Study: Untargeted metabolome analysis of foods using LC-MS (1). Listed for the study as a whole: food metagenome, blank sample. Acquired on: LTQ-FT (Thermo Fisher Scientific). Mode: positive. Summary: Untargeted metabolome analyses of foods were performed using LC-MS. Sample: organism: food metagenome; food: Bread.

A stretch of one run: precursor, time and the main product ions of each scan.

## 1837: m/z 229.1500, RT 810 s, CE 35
# ProductMz;I
69.9582;6
123.9579;8
141.9473;100
169.9023;18

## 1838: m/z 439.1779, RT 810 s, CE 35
# ProductMz;I
200.9516;22
276.2593;34
277.2194;80
278.3247;17
306.2996;26
325.2403;19
334.6988;17
347.1610;42
348.1398;44
349.3771;24
385.6803;19
387.4103;29
393.2101;24
395.8985;18
402.2019;37
403.1126;23
409.4258;58
412.8170;29
416.4899;41
421.2457;100
426.7803;19
431.0626;46

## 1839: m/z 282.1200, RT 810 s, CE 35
# ProductMz;I
135.9255;100
149.9639;11

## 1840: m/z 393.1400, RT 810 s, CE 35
# ProductMz;I
185.1047;8
231.0721;77
347.1326;100

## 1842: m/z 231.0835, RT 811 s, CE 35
# ProductMz;I
142.0961;14
143.9683;8
183.1860;5
185.0013;100
213.0472;9

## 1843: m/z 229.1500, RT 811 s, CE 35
# ProductMz;I
69.9681;7
123.9624;9
141.9860;100
169.9606;19

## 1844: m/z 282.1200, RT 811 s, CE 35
# ProductMz;I
135.9579;100
149.9996;9

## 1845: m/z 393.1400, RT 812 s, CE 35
# ProductMz;I
231.0556;77
347.1231;100

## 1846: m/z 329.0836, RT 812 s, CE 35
# ProductMz;I
166.9467;100
184.9411;32
203.0828;9
269.0861;4
298.9876;8
301.2115;7
311.2252;12

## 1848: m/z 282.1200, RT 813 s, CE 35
# ProductMz;I
135.9444;100
150.0771;8

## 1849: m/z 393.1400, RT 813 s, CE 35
# ProductMz;I
184.9862;9
231.1167;72
347.1860;100
375.0089;5

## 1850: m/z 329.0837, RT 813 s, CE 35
# ProductMz;I
166.9526;100
185.0275;36
203.0893;14
269.1180;5
311.1034;17

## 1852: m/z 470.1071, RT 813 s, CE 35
# ProductMz;I
352.3198;8
368.0875;10
377.9553;39
383.8904;9
393.7738;12
395.2180;9
406.6723;12
418.3316;9
423.4305;13
424.1250;100
427.4431;10
430.3558;15
434.0920;8
437.2959;29
451.2119;41
452.2324;66
453.7858;8
455.3712;16
456.1432;8
457.5472;10
458.9101;9
460.9328;52

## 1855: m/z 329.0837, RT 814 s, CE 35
# ProductMz;I
166.9023;100
185.0605;40
203.1435;17
301.1529;6
311.2343;19

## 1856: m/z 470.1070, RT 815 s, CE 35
# ProductMz;I
244.2140;8
274.0330;10
317.8016;6
322.3193;8
348.0039;7
377.9223;70
394.0172;8
409.9267;6
423.9376;100
424.9354;7
426.0465;11
430.3881;45
437.4234;66
442.3165;5
452.4169;29
453.4944;11
455.2157;10
455.9002;6
457.7449;18
458.4654;18
460.7823;18
463.0593;9

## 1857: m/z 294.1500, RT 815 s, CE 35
# ProductMz;I
276.1134;100

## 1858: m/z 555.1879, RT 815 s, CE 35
# ProductMz;I
231.0690;4
306.1651;4
347.1910;59
393.2012;100
394.2520;5
509.2181;16
518.9472;6
536.4440;4
537.0853;7
543.1844;4

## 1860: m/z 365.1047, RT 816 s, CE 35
# ProductMz;I
184.9927;16
203.1034;100
245.1327;6
274.9483;19
290.1639;7
305.2117;100
328.9979;8
347.1135;78

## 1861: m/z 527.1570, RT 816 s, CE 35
# ProductMz;I
347.1205;58
365.1652;100
467.2141;27
509.2711;15

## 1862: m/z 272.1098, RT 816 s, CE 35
# ProductMz;I
139.1340;7
143.0045;6
151.9893;15
168.1974;9
187.2384;9
194.1871;4
197.1247;5
222.0817;6
226.1420;32
236.2051;18
236.8259;11
241.8370;12
249.0578;18
254.1944;100
255.0185;38

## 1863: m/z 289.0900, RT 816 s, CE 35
# ProductMz;I
126.9687;9
157.0676;4
160.0392;5
172.1549;7
175.0076;9
185.1197;5
189.0425;10
198.2484;4
210.8154;4
215.0257;29
231.0623;17
232.1214;7
235.1730;10
243.0154;13
253.0316;26
271.1751;100
272.2750;9
279.8721;32

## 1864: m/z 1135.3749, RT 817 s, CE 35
# ProductMz;I
402.3555;23
520.4154;56
721.2041;19
837.5719;25
925.1415;56
961.0176;35
1011.2612;46
1014.6802;43
1117.2001;89
1118.1016;100

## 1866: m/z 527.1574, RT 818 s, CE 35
# ProductMz;I
347.1517;46
365.1716;100
407.0857;4
467.2363;29
509.2747;10

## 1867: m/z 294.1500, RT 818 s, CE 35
# ProductMz;I
276.1373;100

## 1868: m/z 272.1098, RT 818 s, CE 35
# ProductMz;I
109.9947;7
142.9888;14
152.1978;11
169.0336;9
176.1088;6
182.0317;6
196.9921;4
212.1420;17
226.0664;61
228.0372;7
236.0574;12
240.1911;5
242.1925;6
243.9645;7
250.1536;5
250.8944;4
254.1451;100
255.0419;6

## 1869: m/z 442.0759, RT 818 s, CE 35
# ProductMz;I
295.1355;10
296.1313;8
310.2108;4
322.0438;13
348.7537;7
349.9859;9
352.0030;100
378.0870;5
380.0962;9
394.8243;25
396.0016;50
397.9460;5
406.0716;5
413.8240;14
423.4171;13
424.1949;22
432.4586;4
433.4572;8

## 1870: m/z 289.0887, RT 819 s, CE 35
# ProductMz;I
156.8844;6
167.9940;5
199.0603;6
201.0581;9
202.9180;8
210.9950;5
215.0372;24
217.0920;7
229.0164;14
231.0620;14
243.1259;12
252.9424;9
257.1118;7
271.0983;100
280.1224;11

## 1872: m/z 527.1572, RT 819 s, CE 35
# ProductMz;I
347.2409;45
365.2417;100
366.2946;4
467.2709;21
509.3090;10

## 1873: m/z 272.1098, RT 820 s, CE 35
# ProductMz;I
134.1054;8
151.9753;12
191.2298;7
194.0279;4
209.8949;4
212.0790;19
226.0749;55
230.0626;6
236.0154;19
244.1577;8
248.7289;4
254.0432;100
256.8594;6

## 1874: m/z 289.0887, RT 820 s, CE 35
# ProductMz;I
185.0634;8
189.0125;8
193.2321;16
195.8467;9
201.1427;7
211.2226;16
215.1419;23
223.1262;8
226.9431;8
231.1062;66
235.2628;8
241.0482;13
243.0003;36
253.0574;24
257.2184;8
259.1824;13
260.9703;16
262.8808;12
269.0518;18
271.2232;100
279.1799;50
280.2132;29

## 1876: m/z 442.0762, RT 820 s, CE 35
# ProductMz;I
295.1306;18
296.0149;17
310.2005;7
317.7693;6
321.3977;7
322.0195;11
331.0585;14
349.0329;14
352.0354;100
370.0729;13
377.3984;7
378.3346;7
395.0110;41
396.1008;63
398.0487;7
423.2978;19
424.1010;35
424.8628;6
427.0225;6
432.3923;18
433.2302;16
436.4352;7

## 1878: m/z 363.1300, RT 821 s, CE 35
# ProductMz;I
170.9947;6
189.1234;4
216.1536;15
263.2002;7
271.1685;5
272.9775;17
289.1125;100
290.0175;5
315.1709;5
316.8969;6
345.2447;27

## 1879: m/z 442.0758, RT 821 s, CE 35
# ProductMz;I
278.7001;7
295.1603;11
306.1675;8
315.2883;9
322.0489;22
331.2755;8
349.0135;11
351.9473;100
354.2301;7
377.7102;10
380.3478;7
385.7208;7
395.0679;38
396.0071;44
398.0994;13
406.0547;7
412.4697;9
423.1141;16
424.0530;23
432.3947;7
433.2589;14
433.9933;8

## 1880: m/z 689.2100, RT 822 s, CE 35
# ProductMz;I
347.1557;17
365.1710;15
467.0793;6
509.3148;60
527.3146;100
528.2911;4
569.3794;6
629.3398;57
630.4216;7
671.3068;8
676.6097;6

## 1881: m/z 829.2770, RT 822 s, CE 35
# ProductMz;I
340.2036;28
580.3558;10
593.4149;36
607.9665;22
637.6828;63
656.6584;10
678.5729;17
683.2776;46
695.2973;11
700.6299;24
713.5289;18
738.9861;64
744.7007;21
755.1417;10
771.6373;100
774.4434;18
780.2575;56
792.8401;30
802.5760;30
811.5146;30
812.2969;11
819.5655;20

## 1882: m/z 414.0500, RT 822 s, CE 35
# ProductMz;I
189.0929;5
252.1744;5
263.0832;4
285.1137;4
293.1977;5
294.0969;14
301.2169;87
302.2239;18
306.0237;5
310.0536;6
324.1032;100
352.9305;6
368.2096;10
377.2605;7
377.9140;6
384.2229;10
395.1711;10
395.9845;36
396.7519;17

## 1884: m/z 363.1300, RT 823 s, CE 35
# ProductMz;I
171.1179;7
201.0247;5
215.1501;5
216.2318;13
245.1078;6
263.1312;10
272.2562;5
273.1111;8
289.1639;100
290.2711;7
344.0939;7
345.0795;26
353.8358;5

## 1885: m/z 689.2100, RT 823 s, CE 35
# ProductMz;I
347.2687;25
365.2302;23
509.2039;55
527.3033;100
528.3200;6
569.3899;5
629.3391;55
630.4850;4
671.3054;13

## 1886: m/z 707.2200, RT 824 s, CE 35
# ProductMz;I
365.2830;100
544.6135;14
545.3389;10
555.5934;10
578.0377;11
607.6680;5
638.7871;4
641.0103;5
658.1703;6
662.0179;9
664.6741;8
670.2419;6
670.9924;4
679.9301;6
680.9523;10
688.2758;4
697.6255;26
698.4328;7

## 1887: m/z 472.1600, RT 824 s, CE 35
# ProductMz;I
291.9268;23
309.9648;7
310.9786;6
324.9213;20
343.0056;6
405.8915;5
418.3520;5
436.1209;4
447.6581;5
453.9329;100
455.1404;17
459.9342;7
460.7115;6
462.6554;5

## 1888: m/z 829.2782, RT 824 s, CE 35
# ProductMz;I
216.7869;11
224.2377;12
352.0220;10
487.1973;42
524.5659;82
529.2535;45
553.2229;11
572.1865;12
593.1970;26
630.6177;32
652.3422;58
683.8060;43
700.0294;50
725.1143;19
729.0574;50
731.0550;18
739.5603;18
762.4207;77
782.9122;10
791.1451;51
810.5500;100
811.4241;81

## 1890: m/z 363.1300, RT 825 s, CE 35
# ProductMz;I
170.9955;8
189.1331;4
201.1212;7
215.1214;8
216.1206;13
233.9852;4
244.7851;5
263.0145;19
271.1394;4
273.1366;13
289.2188;100
345.1192;50

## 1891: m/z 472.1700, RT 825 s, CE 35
# ProductMz;I
291.6954;17
292.3011;10
309.8631;13
324.8677;19
342.9603;9
349.3798;5
406.0152;7
426.1255;4
436.2179;9
454.0026;100
457.4234;6
460.0458;17
463.1076;14

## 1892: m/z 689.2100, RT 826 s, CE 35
# ProductMz;I
347.2569;29
365.2330;24
467.4335;4
509.2547;77
527.2868;100
528.2953;6
569.3604;6
629.4169;58
630.4171;7
671.4189;6

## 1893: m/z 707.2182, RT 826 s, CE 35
# ProductMz;I
337.0314;4
365.1912;100
545.3854;5
637.8710;11
638.5524;6
643.6082;9
657.4860;8
671.0447;5
684.1695;7
686.0554;10
689.2498;8
691.9180;7
692.8063;5
696.4825;5

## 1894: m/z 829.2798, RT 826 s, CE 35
# ProductMz;I
443.9750;9
486.9692;7
603.3900;49
673.5587;19
678.3691;18
694.6563;12
699.8889;14
727.6149;16
728.6226;26
734.8970;17
742.6049;57
760.8705;100
775.4298;26
784.5977;8
785.3672;26
790.9245;52
793.3091;44
807.9063;59
809.8233;7
810.6758;82
811.5478;29
812.6338;22

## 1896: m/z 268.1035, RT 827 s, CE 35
# ProductMz;I
135.9332;100

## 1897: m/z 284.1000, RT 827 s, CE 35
# ProductMz;I
152.0025;100
266.1477;6

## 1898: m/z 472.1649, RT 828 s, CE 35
# ProductMz;I
291.8851;31
309.8799;5
325.0171;32
342.7836;13
405.9548;8
406.9403;4
450.7708;4
453.4968;26
454.1230;100
455.2649;7
459.7376;6
460.5066;11
462.7632;4

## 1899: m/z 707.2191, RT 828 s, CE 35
# ProductMz;I
365.2110;100
419.4636;6
499.2874;8
541.9858;6
545.2744;10
556.6666;7
578.1115;9
625.2586;9
637.6960;10
647.3474;8
658.5381;8
666.2778;17
671.1541;6
688.5707;8
689.3472;10
694.8978;13

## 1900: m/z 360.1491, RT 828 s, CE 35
# ProductMz;I
162.8491;5
324.8578;100
351.0531;5

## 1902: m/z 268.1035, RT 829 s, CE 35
# ProductMz;I
135.9466;100

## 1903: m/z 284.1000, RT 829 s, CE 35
# ProductMz;I
152.0004;100
266.0204;10

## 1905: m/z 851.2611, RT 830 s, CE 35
# ProductMz;I
509.2103;40
527.2591;45
671.3294;36
689.2817;100
731.3538;8
791.4346;70
792.4149;8
833.3561;7

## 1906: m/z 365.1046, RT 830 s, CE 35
# ProductMz;I
185.0679;11
186.1236;5
203.0748;81
204.0775;37
275.2228;21
276.2358;11
305.0861;100
306.0941;58
347.2218;50
348.2338;75

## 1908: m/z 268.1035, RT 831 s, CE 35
# ProductMz;I
135.9345;100

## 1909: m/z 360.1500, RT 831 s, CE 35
# ProductMz;I
324.9879;100
342.0958;16
342.8978;7

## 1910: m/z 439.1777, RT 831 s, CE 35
# ProductMz;I
231.0802;100
259.0173;13
277.2772;10
365.1144;13
381.0659;5
393.1177;9
419.4676;8
421.0618;13
429.7922;6

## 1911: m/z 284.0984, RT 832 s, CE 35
# ProductMz;I
151.9614;100
266.1646;5

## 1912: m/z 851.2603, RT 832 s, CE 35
# ProductMz;I
347.2429;5
509.2825;29
527.1984;38
528.3781;8
629.4512;6
671.3201;49
672.4360;4
689.3262;100
690.3035;8
791.3472;52
792.1941;8
833.4207;7

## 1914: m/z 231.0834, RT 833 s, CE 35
# ProductMz;I
127.0258;11
170.9589;9
183.1250;6
185.0381;100
194.8289;5
201.1017;6
213.0621;22

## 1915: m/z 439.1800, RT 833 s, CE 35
# ProductMz;I
231.1248;100
259.0172;14
277.1585;15
365.1253;6
381.3440;11
393.2075;6
403.2137;5
421.2739;11
430.1303;5

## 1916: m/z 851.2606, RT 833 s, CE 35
# ProductMz;I
347.1415;11
365.1614;6
509.3130;33
527.2912;27
629.3224;6
671.4570;35
689.3105;100
731.4329;7
791.3294;67
792.1959;5
833.5147;8
